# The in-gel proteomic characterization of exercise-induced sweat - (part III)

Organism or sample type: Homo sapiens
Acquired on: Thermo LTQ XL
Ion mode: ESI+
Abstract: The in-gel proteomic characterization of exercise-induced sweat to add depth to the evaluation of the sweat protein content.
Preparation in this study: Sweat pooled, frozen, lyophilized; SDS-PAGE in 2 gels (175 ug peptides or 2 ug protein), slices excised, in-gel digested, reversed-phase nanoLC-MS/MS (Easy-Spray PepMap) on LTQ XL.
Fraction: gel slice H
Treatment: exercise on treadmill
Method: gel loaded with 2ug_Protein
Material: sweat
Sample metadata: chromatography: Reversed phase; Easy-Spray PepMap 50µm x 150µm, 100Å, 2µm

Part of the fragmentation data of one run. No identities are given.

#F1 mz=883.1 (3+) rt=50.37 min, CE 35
Peak m/z:
854.3,865.6,871.3,986.4,1051.3,1124.5,1125.5,1138.6,1168.0,1168.9
intensity:
30,88,100,46,75,80,47,32,78,44

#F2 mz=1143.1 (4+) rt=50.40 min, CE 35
Peak m/z:
959.2,1045.6,1130.3,1201.8,1213.1,1259.5,1260.5,1332.1,1437.9,1439.1
intensity:
42,38,45,100,66,46,38,38,74,56

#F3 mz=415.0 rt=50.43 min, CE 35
Peak m/z:
301.3,321.1,327.0,344.8,396.3,397.1,399.2
intensity:
2,2,100,13,7,10,4

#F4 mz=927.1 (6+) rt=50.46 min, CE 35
Peak m/z:
780.3,858.6,904.0,972.9,1047.9,1110.7,1129.7,1138.5,1157.6,1201.3
intensity:
43,49,89,46,45,41,43,50,42,100

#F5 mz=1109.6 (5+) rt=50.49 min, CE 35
Peak m/z:
932.7,952.2,953.9,1045.7,1192.7,1201.8,1221.1,1249.9,1332.5,1343.9
intensity:
63,66,82,73,73,84,100,92,64,73

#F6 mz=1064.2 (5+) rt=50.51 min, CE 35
Peak m/z:
945.3,996.8,1027.2,1045.8,1046.7,1158.2,1160.7,1170.0,1179.6,1201.2
intensity:
33,29,38,30,30,63,27,27,100,99

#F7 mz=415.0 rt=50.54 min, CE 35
Peak m/z:
321.0,327.1,344.3,345.0,396.4,397.2,399.1
intensity:
3,100,4,9,8,8,5

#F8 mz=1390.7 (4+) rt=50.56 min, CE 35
Peak m/z:
1251.1,1343.6,1429.2,1438.2,1480.6,1492.6,1587.7,1594.3,1830.0,1901.2
intensity:
44,51,48,100,82,51,43,53,42,61

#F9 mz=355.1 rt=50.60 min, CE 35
Peak m/z:
267.0,269.1,285.0,337.0,339.2
intensity:
100,2,17,5,5

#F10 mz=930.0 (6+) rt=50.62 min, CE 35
Peak m/z:
903.7,907.1,911.9,960.9,1133.8,1138.5,1144.4,1182.3,1200.9,1205.4
intensity:
75,72,54,67,64,95,83,58,73,100

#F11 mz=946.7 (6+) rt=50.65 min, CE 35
Peak m/z:
897.3,911.3,918.8,920.0,924.6,928.6,1044.4,1077.2,1171.1,1230.4
intensity:
56,53,52,61,38,34,100,36,44,77

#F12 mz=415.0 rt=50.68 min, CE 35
Peak m/z:
301.0,321.2,327.0,344.3,344.9,395.0,396.3,397.1,399.2
intensity:
3,2,100,4,11,2,7,8,3

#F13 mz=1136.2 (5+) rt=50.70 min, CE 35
Peak m/z:
959.8,1076.1,1098.7,1109.8,1117.7,1151.1,1154.3,1171.2,1192.5,1386.9
intensity:
8,6,13,100,9,8,15,11,9,40

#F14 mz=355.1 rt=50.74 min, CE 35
Peak m/z:
267.0,285.0,337.1,339.0
intensity:
100,19,4,5

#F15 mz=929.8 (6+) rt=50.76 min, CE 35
Peak m/z:
758.6,896.7,903.9,907.1,911.4,960.8,1037.2,1133.6,1201.1,1205.3
intensity:
87,49,53,76,56,100,55,74,48,87

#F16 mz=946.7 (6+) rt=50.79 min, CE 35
Peak m/z:
912.2,922.1,928.3,929.1,932.3,1044.4,1099.0,1106.0,1220.4,1230.3
intensity:
49,56,83,64,63,75,100,81,46,94

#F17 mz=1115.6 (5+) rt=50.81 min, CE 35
Peak m/z:
928.1,943.1,1099.4,1100.3,1103.6,1171.4,1213.1,1228.7,1269.7,1445.6
intensity:
44,57,100,63,68,47,68,93,72,57

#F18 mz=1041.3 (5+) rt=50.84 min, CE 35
Peak m/z:
1008.5,1016.5,1024.7,1100.7,1108.0,1157.9,1192.6,1196.9,1201.4,1220.6
intensity:
25,50,24,31,26,100,31,25,33,28

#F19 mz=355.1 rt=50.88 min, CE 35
Peak m/z:
267.0,284.5,285.1,336.4,339.2
intensity:
100,3,14,2,4

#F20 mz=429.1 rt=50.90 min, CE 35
Peak m/z:
319.0,341.1,358.2,358.9,385.1,410.2,411.1
intensity:
5,100,3,8,2,6,6

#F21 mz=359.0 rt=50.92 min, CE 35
Peak m/z:
267.4,268.2,269.1,270.1,271.1,286.5,327.1,340.2,341.1,342.1
intensity:
6,8,17,28,11,5,15,18,100,8

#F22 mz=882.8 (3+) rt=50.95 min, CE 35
Peak m/z:
823.1,854.3,864.2,865.4,871.4,913.0,986.6,1051.0,1125.0,1168.0
intensity:
31,42,47,69,53,33,34,57,45,100

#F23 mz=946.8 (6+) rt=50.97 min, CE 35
Peak m/z:
927.0,928.5,929.5,931.9,934.0,1010.3,1044.1,1044.9,1106.0,1109.7
intensity:
74,100,44,44,74,52,99,42,68,78

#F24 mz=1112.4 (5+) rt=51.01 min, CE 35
Peak m/z:
959.0,1053.3,1171.6,1196.5,1201.6,1225.3,1253.4,1282.0,1343.5,1438.1
intensity:
50,44,52,34,43,100,42,36,31,34

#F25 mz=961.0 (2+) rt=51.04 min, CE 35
Peak m/z:
631.4,730.5,843.6,914.6,915.5,943.5,1027.6,1098.8,1191.7,1245.8
intensity:
46,86,66,100,36,49,71,76,36,76

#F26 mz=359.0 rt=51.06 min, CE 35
Peak m/z:
213.2,268.1,269.0,270.0,271.1,327.0,340.5,341.2,342.2,342.9
intensity:
5,10,19,33,9,11,20,100,5,5

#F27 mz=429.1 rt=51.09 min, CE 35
Peak m/z:
319.0,341.1,358.5,410.2,411.1
intensity:
6,100,14,4,6

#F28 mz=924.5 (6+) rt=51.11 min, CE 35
Peak m/z:
758.3,780.3,845.7,900.3,991.0,1008.8,1132.8,1138.7,1192.7,1197.2
intensity:
50,85,38,41,55,38,49,59,47,100

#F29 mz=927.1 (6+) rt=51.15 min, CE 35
Peak m/z:
780.3,858.7,903.9,957.7,968.6,1129.7,1144.4,1157.9,1179.8,1201.4
intensity:
53,52,68,42,51,59,80,46,58,100

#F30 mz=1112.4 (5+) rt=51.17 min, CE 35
Peak m/z:
1053.3,1171.6,1196.5,1201.7,1220.9,1225.4,1253.5,1343.8,1437.7,1438.6
intensity:
45,61,63,50,28,100,45,33,30,28

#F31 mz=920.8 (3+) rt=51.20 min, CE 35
Peak m/z:
668.4,822.4,828.3,1047.2,1047.8,1120.7,1121.4,1178.1,1233.6,1242.1
intensity:
18,22,23,100,73,26,25,70,23,23

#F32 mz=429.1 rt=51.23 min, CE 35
Peak m/z:
318.9,341.2,358.7,410.3,411.1
intensity:
5,100,12,4,6

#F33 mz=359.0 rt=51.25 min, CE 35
Peak m/z:
268.1,269.2,270.1,271.1,287.3,327.2,341.0,341.9,343.0,358.8
intensity:
6,16,21,9,5,8,100,6,4,6

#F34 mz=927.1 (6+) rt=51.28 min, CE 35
Peak m/z:
780.3,858.6,882.3,900.4,904.0,972.9,1138.3,1144.4,1157.8,1201.4
intensity:
46,59,47,69,100,45,59,58,46,100

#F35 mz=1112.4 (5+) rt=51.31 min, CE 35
Peak m/z:
1053.3,1171.6,1196.3,1202.0,1220.7,1225.2,1253.1,1332.5,1437.7,1438.7
intensity:
32,41,30,28,27,100,26,22,25,29

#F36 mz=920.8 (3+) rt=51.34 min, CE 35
Peak m/z:
668.5,828.4,1047.5,1121.0,1177.8,1178.5,1193.1,1233.0,1233.8,1242.0
intensity:
7,8,100,31,27,21,8,8,12,11

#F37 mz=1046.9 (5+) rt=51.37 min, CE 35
Peak m/z:
989.3,1020.3,1024.9,1028.7,1065.2,1126.5,1136.5,1324.1,1495.4,1496.1
intensity:
56,63,36,36,62,42,35,39,100,37

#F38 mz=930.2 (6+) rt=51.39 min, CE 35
Peak m/z:
758.5,907.1,911.7,960.9,1110.9,1133.8,1138.6,1183.7,1200.7,1205.4
intensity:
77,49,63,78,57,60,89,47,89,100

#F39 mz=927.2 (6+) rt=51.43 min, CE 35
Peak m/z:
780.1,858.5,900.3,904.1,968.5,1129.8,1144.4,1157.8,1197.0,1201.4
intensity:
64,58,62,69,84,67,81,62,56,100

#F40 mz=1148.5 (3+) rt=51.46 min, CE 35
Peak m/z:
784.3,1027.5,1071.1,1123.0,1129.5,1130.8,1131.4,1201.5,1296.8,1479.2
intensity:
97,88,78,81,67,100,93,69,67,73

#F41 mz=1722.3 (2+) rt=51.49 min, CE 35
Peak m/z:
1027.4,1283.4,1426.6,1486.6,1550.9,1600.7,1609.5,1669.1,1685.2,1758.9
intensity:
53,76,66,64,50,50,62,84,53,100

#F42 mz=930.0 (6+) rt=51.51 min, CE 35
Peak m/z:
758.5,904.0,907.3,918.2,961.1,1037.5,1162.0,1179.4,1201.0,1205.9
intensity:
48,40,79,33,77,48,33,32,54,100

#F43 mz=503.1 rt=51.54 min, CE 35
Peak m/z:
221.2,265.0,281.1,298.8,341.0,389.0,409.2,415.0,484.3,485.2
intensity:
7,4,100,9,11,4,6,32,9,18

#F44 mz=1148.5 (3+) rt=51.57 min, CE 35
Peak m/z:
970.5,1064.4,1067.6,1099.9,1123.3,1129.7,1131.1,1186.9,1238.2,1301.0
intensity:
50,72,55,39,49,92,100,47,54,87

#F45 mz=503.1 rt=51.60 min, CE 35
Peak m/z:
221.2,265.1,281.0,298.8,341.1,367.1,415.0,443.0,484.3,485.1
intensity:
7,4,100,13,13,4,28,5,12,18

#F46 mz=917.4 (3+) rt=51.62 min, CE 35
Peak m/z:
802.9,863.8,891.1,899.6,905.7,976.6,1078.0,1086.9,1181.7,1288.0
intensity:
50,40,45,92,100,62,48,79,45,47

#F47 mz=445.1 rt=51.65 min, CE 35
Peak m/z:
341.1,351.0,358.5,385.9,399.1,409.0,425.0,426.4,427.2,429.0
intensity:
21,10,4,6,4,6,4,11,29,100

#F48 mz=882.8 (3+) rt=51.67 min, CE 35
Peak m/z:
865.3,866.2,871.5,986.3,1051.0,1051.8,1124.6,1168.1,1168.9,1247.1
intensity:
100,33,100,30,60,42,60,66,48,39

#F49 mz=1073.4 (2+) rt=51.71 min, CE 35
Peak m/z:
571.4,850.4,868.3,995.6,1034.5,1094.7,1163.8,1575.8,1576.9,1688.9
intensity:
24,20,30,15,84,33,34,100,27,23

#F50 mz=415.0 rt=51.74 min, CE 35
Peak m/z:
321.0,327.0,344.2,344.8,396.3,397.1,399.3
intensity:
2,100,2,10,4,7,3

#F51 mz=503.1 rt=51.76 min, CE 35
Peak m/z:
221.1,281.1,298.6,341.1,388.9,414.9,444.0,484.1,484.8,485.4
intensity:
6,100,11,10,4,29,5,6,6,12

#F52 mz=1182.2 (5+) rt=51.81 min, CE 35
Peak m/z:
969.9,1112.5,1139.7,1164.6,1166.7,1216.7,1280.6,1338.1,1424.5,1674.8
intensity:
60,47,48,45,100,41,44,41,56,41

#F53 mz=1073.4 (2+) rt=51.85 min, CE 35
Peak m/z:
571.4,850.4,868.5,1034.4,1035.4,1094.7,1163.7,1575.7,1576.8,1688.8
intensity:
17,22,25,72,12,26,33,100,30,24

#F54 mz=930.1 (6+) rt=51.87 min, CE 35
Peak m/z:
758.6,854.2,882.4,903.6,960.7,1110.8,1133.4,1134.1,1144.4,1205.5
intensity:
51,38,39,51,55,27,30,34,37,100

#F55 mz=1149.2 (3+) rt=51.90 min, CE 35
Peak m/z:
784.6,1027.5,1071.5,1088.7,1110.8,1130.6,1182.7,1225.0,1268.9,1330.7
intensity:
73,87,58,66,64,80,55,87,55,100

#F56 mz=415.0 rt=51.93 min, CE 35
Peak m/z:
327.0,344.4,345.0,355.8,396.0,397.1,399.2
intensity:
100,7,8,2,4,13,3

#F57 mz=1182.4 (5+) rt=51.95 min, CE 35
Peak m/z:
1109.8,1138.4,1164.0,1168.2,1235.1,1256.9,1287.4,1339.0,1356.6,1491.9
intensity:
51,41,55,41,100,49,45,60,45,46

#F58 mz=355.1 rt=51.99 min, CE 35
Peak m/z:
267.0,284.9,337.1,339.1
intensity:
100,18,2,4

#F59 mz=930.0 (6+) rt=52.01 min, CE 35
Peak m/z:
758.6,903.5,907.0,911.7,960.8,1133.7,1144.8,1183.4,1205.3,1205.9
intensity:
100,51,65,45,61,37,68,42,49,37

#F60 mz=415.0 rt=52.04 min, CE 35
Peak m/z:
321.1,327.0,344.7,396.2,397.1,399.1
intensity:
5,100,14,6,15,4

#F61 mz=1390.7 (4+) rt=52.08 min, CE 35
Peak m/z:
1201.5,1316.4,1437.8,1438.8,1481.0,1506.1,1524.2,1561.4,1562.3,1632.6
intensity:
64,100,71,58,87,69,65,88,65,57

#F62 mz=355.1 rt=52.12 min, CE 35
Peak m/z:
267.1,284.9,337.1,339.1
intensity:
100,17,3,5

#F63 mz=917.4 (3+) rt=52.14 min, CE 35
Peak m/z:
371.0,899.6,1012.5,1072.4,1101.6,1131.5,1181.9,1223.6,1242.5,1260.5
intensity:
31,58,38,31,40,34,100,42,55,39

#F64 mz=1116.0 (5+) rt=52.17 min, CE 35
Peak m/z:
964.8,1066.0,1099.6,1103.5,1175.6,1184.4,1201.1,1241.4,1257.9,1265.6
intensity:
40,24,52,100,27,32,33,30,23,34

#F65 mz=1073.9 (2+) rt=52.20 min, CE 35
Peak m/z:
571.3,850.4,868.4,1034.5,1055.5,1094.7,1163.7,1575.9,1576.9,1689.2
intensity:
21,28,47,100,25,22,26,94,33,30

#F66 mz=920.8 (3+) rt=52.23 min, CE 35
Peak m/z:
902.9,1047.6,1048.4,1056.7,1121.0,1177.7,1178.5,1228.8,1233.9,1242.6
intensity:
29,100,29,21,37,21,69,20,23,23

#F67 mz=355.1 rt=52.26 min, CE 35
Peak m/z:
267.0,284.3,285.0,337.2,339.1
intensity:
100,2,16,3,5

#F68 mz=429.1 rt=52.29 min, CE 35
Peak m/z:
319.0,341.1,357.8,358.7,393.1,410.4,411.2
intensity:
5,100,3,10,2,3,5

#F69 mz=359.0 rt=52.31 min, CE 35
Peak m/z:
268.1,269.1,270.0,271.1,327.1,340.5,341.1,342.2,343.0,358.7
intensity:
8,12,27,7,13,23,100,4,8,9

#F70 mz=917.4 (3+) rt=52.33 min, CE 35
Peak m/z:
371.0,560.6,877.6,899.9,905.7,1012.3,1030.4,1181.7,1188.2,1260.5
intensity:
39,32,34,45,41,38,34,100,37,50

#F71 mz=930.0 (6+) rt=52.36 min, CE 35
Peak m/z:
882.1,903.7,906.9,911.1,911.8,1133.5,1183.4,1201.1,1205.3,1220.7
intensity:
67,69,88,100,100,79,63,94,100,88

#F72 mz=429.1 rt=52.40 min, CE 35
Peak m/z:
318.8,341.1,358.5,410.3,411.1
intensity:
5,100,12,3,4

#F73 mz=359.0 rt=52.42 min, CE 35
Peak m/z:
268.1,269.1,270.0,271.1,287.5,327.1,340.5,341.2,343.1,358.9
intensity:
5,16,26,10,5,9,24,100,6,4

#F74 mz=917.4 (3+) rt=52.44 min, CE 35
Peak m/z:
819.5,860.0,883.6,898.6,899.6,902.3,904.4,973.5,976.0,1020.1
intensity:
39,88,33,100,95,30,31,32,36,36

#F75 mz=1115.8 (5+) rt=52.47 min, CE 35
Peak m/z:
964.3,1054.4,1098.0,1099.0,1100.0,1103.0,1103.6,1228.9,1257.1,1267.1
intensity:
33,37,27,92,37,38,100,43,27,29

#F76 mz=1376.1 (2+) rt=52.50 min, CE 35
Peak m/z:
979.0,982.7,1073.8,1203.9,1213.7,1341.1,1349.3,1397.3,1472.3,1706.1
intensity:
26,23,29,33,26,25,32,74,100,59

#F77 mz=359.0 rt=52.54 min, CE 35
Peak m/z:
268.1,269.1,270.1,271.1,287.3,318.1,323.2,327.0,341.0,342.1
intensity:
12,16,19,4,6,4,4,11,100,4

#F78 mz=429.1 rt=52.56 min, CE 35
Peak m/z:
318.9,341.1,358.1,358.8,410.3,411.1
intensity:
5,100,3,8,4,5

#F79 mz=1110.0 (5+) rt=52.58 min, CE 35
Peak m/z:
779.8,1045.8,1054.1,1085.8,1167.3,1192.8,1220.7,1221.8,1283.5,1429.2
intensity:
42,57,69,43,100,68,64,92,41,44

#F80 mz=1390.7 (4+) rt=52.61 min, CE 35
Peak m/z:
1281.7,1343.2,1372.0,1480.9,1506.3,1561.6,1594.7,1618.0,1627.0,1945.3
intensity:
57,58,94,81,59,62,100,63,66,62

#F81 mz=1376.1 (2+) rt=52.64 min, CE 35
Peak m/z:
1030.8,1180.4,1334.3,1346.3,1347.8,1352.4,1358.6,1548.5,1562.9,1660.8
intensity:
41,51,37,35,39,47,100,40,79,37

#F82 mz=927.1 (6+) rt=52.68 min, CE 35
Peak m/z:
758.6,780.2,900.2,903.8,904.5,968.2,1138.4,1157.6,1201.1,1296.8
intensity:
51,46,47,45,46,46,56,79,100,50

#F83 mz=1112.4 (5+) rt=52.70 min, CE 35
Peak m/z:
958.9,1053.2,1171.4,1196.2,1201.6,1225.1,1253.5,1282.1,1343.7,1437.8
intensity:
50,47,60,49,54,100,55,58,34,39

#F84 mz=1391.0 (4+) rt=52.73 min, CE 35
Peak m/z:
1316.4,1343.7,1348.2,1374.6,1480.8,1506.3,1523.1,1561.5,1572.0,1708.8
intensity:
100,76,44,85,34,44,39,57,36,44

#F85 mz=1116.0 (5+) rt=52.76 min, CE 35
Peak m/z:
932.5,1056.6,1098.9,1099.8,1102.7,1103.3,1184.6,1229.0,1266.3,1321.1
intensity:
32,29,40,50,34,100,40,40,22,23

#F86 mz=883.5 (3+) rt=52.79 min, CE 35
Peak m/z:
863.4,865.3,871.3,986.5,1051.3,1124.4,1125.5,1138.8,1168.2,1169.0
intensity:
33,85,100,40,50,39,45,30,62,43

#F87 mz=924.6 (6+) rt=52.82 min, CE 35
Peak m/z:
900.3,906.3,964.1,968.8,1031.2,1132.5,1138.6,1191.0,1197.3,1279.3
intensity:
46,70,63,67,61,67,100,50,100,51

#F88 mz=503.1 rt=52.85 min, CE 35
Peak m/z:
221.1,265.1,281.1,298.9,341.0,389.1,409.3,415.1,443.2,485.2
intensity:
5,5,100,6,13,4,4,29,3,19

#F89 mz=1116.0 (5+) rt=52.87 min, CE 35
Peak m/z:
964.7,1099.4,1103.4,1104.0,1175.6,1200.5,1209.1,1229.0,1258.7,1343.9
intensity:
28,38,100,45,29,31,40,30,27,33

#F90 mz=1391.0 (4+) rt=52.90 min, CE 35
Peak m/z:
836.5,1201.5,1438.0,1475.7,1480.6,1506.1,1594.4,1670.9,1672.0,1876.0
intensity:
99,67,100,65,63,76,66,75,60,66

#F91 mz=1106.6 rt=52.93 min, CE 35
Peak m/z:
783.6,877.1,883.2,928.6,957.7,1057.1,1062.8,1077.1,1084.6,1088.3
intensity:
42,42,43,100,61,71,94,40,41,48

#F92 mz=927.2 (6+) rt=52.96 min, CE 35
Peak m/z:
758.6,858.6,903.8,957.8,968.4,1138.4,1158.0,1179.3,1196.8,1201.3
intensity:
50,36,53,43,65,43,41,42,35,100

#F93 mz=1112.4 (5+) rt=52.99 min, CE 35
Peak m/z:
953.1,959.3,1053.2,1171.4,1196.2,1201.6,1225.1,1253.4,1258.7,1438.0
intensity:
42,46,56,45,60,73,100,51,47,52

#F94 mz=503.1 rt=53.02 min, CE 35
Peak m/z:
221.2,265.1,281.1,298.6,341.2,415.1,482.5,483.9,484.6,485.3
intensity:
8,5,100,6,17,29,6,7,7,17

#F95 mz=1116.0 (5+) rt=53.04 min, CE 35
Peak m/z:
964.1,1098.6,1099.7,1103.4,1175.2,1184.5,1212.8,1224.7,1229.3,1257.2
intensity:
21,19,53,100,31,22,21,24,20,22

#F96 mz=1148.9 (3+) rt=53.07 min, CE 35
Peak m/z:
970.8,1108.2,1111.9,1116.3,1121.8,1130.8,1216.0,1233.4,1317.1,1632.0
intensity:
38,50,36,47,77,51,100,70,44,37

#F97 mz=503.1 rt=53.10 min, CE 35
Peak m/z:
221.0,265.0,281.0,298.8,341.2,409.2,415.1,443.3,484.5,485.2
intensity:
5,5,100,5,13,6,28,5,8,13

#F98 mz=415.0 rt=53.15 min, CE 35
Peak m/z:
301.1,327.0,344.7,396.3,397.1,399.2
intensity:
2,100,11,5,8,4

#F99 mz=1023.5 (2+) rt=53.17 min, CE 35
Peak m/z:
947.8,961.2,986.9,1005.3,1197.3,1201.1,1216.2,1222.2,1235.1,1722.7
intensity:
25,23,23,100,20,25,55,23,30,29

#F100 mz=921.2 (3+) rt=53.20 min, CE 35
Peak m/z:
806.5,844.2,902.6,903.6,980.6,1047.3,1048.2,1121.2,1178.0,1192.4
intensity:
23,21,19,23,26,100,20,34,50,25
